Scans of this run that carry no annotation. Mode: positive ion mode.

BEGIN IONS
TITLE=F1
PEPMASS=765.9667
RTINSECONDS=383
184.0725 48
341.2854 3
576.4850 3
579.5343 38
580.5364 78
581.5413 11
623.4896 6
623.5189 4
624.5040 100
625.5045 28
732.5466 11
748.5354 7
756.5493 9
758.5630 7
759.5708 5
END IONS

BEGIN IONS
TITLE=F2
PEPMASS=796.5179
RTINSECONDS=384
162.9549 6
184.0735 100
198.0865 4
579.5349 17
580.5347 11
607.5554 5
613.4622 5
737.4497 65
759.5617 4
781.5399 4
782.5590 4
783.5781 4
END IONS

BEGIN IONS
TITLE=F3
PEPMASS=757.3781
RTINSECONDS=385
184.0723 100
185.0754 10
502.3391 3
732.5507 3
END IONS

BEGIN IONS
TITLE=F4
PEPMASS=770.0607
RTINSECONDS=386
184.0727 47
575.5019 4
579.5336 9
580.5334 68
581.5388 20
597.4821 13
598.4869 10
721.4762 16
722.4803 14
752.5453 3
758.5646 100
759.5690 84
760.5755 7
770.0574 13
END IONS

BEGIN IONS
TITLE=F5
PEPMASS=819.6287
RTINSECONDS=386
184.0724 15
185.0773 4
760.5774 19
761.5733 100
808.5817 3
819.6229 42
END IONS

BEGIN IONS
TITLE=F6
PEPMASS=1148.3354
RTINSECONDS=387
184.0731 8
597.4807 3
721.4753 6
746.5620 8
758.5620 93
759.5713 8
780.5454 100
781.5479 6
1148.3307 26
END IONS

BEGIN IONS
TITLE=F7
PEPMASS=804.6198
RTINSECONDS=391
184.0728 28
621.4858 15
745.4771 13
746.5694 100
758.5693 3
782.5660 13
783.5674 9
784.5869 28
785.5834 5
END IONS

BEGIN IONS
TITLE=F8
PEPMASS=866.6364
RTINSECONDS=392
184.0735 11
808.5844 100
866.6367 16
END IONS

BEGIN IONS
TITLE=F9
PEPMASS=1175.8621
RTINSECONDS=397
184.0731 15
731.6004 4
758.5712 31
759.5686 20
766.5734 36
767.5659 14
767.5930 4
780.5591 3
782.5680 15
783.5816 4
784.5811 100
785.5867 41
786.5800 5
806.5619 6
807.5684 4
808.5775 32
809.5812 15
1175.8538 21
END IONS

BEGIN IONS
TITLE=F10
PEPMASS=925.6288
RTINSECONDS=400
184.0737 17
731.6033 100
925.6311 17
END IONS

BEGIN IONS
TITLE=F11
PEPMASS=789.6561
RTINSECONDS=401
184.0720 39
730.4827 12
731.6031 100
772.5823 3
784.5836 5
END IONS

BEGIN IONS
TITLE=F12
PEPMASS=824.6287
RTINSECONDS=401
184.0724 16
766.5728 100
END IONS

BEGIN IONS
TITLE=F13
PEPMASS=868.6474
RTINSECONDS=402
184.0722 11
810.5975 100
868.6478 18
END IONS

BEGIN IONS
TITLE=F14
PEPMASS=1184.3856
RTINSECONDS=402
184.0714 19
734.5676 10
742.5668 23
758.5654 16
759.5764 5
766.5718 45
768.5852 47
769.5709 4
769.5938 11
770.5808 4
772.5828 9
773.5778 14
782.5714 17
783.5679 5
784.5835 100
785.5889 20
790.5734 5
792.5836 21
793.6084 4
796.5851 6
806.5640 7
808.5844 40
809.5870 8
810.5978 22
811.5991 7
818.5768 6
833.5801 5
834.6042 4
END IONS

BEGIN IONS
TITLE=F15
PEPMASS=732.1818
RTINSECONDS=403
184.0746 100
185.0783 8
END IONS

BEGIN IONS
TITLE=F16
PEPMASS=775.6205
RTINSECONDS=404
184.0741 94
185.0777 30
186.0787 19
385.2732 94
386.2771 100
390.2777 41
391.2810 35
508.2845 6
509.2880 8
634.5294 45
717.5757 5
757.5299 5
760.5801 46
761.5892 31
767.5789 4
768.5875 19
772.5876 29
773.1176 5
773.5893 35
END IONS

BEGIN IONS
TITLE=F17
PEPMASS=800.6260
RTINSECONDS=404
184.0732 23
742.5745 100
END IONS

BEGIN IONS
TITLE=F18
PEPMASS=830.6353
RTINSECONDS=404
184.0734 14
772.5847 100
830.6408 24
END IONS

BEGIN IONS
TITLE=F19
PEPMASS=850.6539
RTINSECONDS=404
184.0742 11
792.5894 100
850.6460 16
END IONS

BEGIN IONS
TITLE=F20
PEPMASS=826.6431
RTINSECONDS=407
184.0729 15
768.5892 100
826.6403 19
END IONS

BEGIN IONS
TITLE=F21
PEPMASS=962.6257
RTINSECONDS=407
184.0727 10
768.5902 100
962.6194 18
END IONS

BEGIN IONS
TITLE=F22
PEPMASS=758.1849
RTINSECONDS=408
184.0734 100
185.0762 6
END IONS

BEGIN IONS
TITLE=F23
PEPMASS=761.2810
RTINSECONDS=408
86.0978 4
125.0000 8
184.0730 100
185.0758 27
759.1414 11
END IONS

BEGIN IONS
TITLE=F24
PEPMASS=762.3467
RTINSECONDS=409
124.9997 5
184.0729 100
185.0762 44
186.0775 18
760.1307 8
END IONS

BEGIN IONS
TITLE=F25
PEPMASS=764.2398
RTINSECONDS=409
125.0004 4
184.0730 100
185.0766 44
186.0775 35
187.0801 7
579.5336 18
744.5871 4
760.5906 11
761.5878 7
762.5923 5
END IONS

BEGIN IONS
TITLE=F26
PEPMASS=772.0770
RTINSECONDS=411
184.0733 100
185.0765 9
599.4984 7
600.5060 6
723.4956 10
724.4960 8
760.5853 68
761.5888 56
762.5919 5
772.0728 11
END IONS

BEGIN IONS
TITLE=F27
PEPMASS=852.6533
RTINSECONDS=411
184.0731 13
794.6039 100
852.6566 14
END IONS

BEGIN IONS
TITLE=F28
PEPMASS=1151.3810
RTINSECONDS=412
184.0737 8
723.4896 6
760.5836 90
761.5857 12
782.5640 100
783.5703 8
1151.3647 31
END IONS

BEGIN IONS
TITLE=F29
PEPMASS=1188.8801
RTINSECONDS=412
184.0729 18
760.5834 100
761.5836 46
762.5878 10
770.5987 8
771.6074 4
772.5898 12
782.5659 79
783.5443 8
783.5665 32
784.5908 5
786.6070 8
794.6134 10
795.5841 5
798.6039 5
808.5858 5
810.6042 19
811.5907 5
812.6000 4
820.6232 12
821.6183 6
832.5727 6
833.5759 6
834.5958 44
835.6039 22
856.5825 46
857.5820 24
1188.8704 76
END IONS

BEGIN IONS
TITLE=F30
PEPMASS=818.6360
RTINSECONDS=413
184.0742 19
760.5851 100
810.6011 12
END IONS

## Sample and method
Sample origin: Homo sapiens
Material: fasted plasma
Method: positive mode QTOF
Clinical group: bipolar disorder (type I)
Dataset: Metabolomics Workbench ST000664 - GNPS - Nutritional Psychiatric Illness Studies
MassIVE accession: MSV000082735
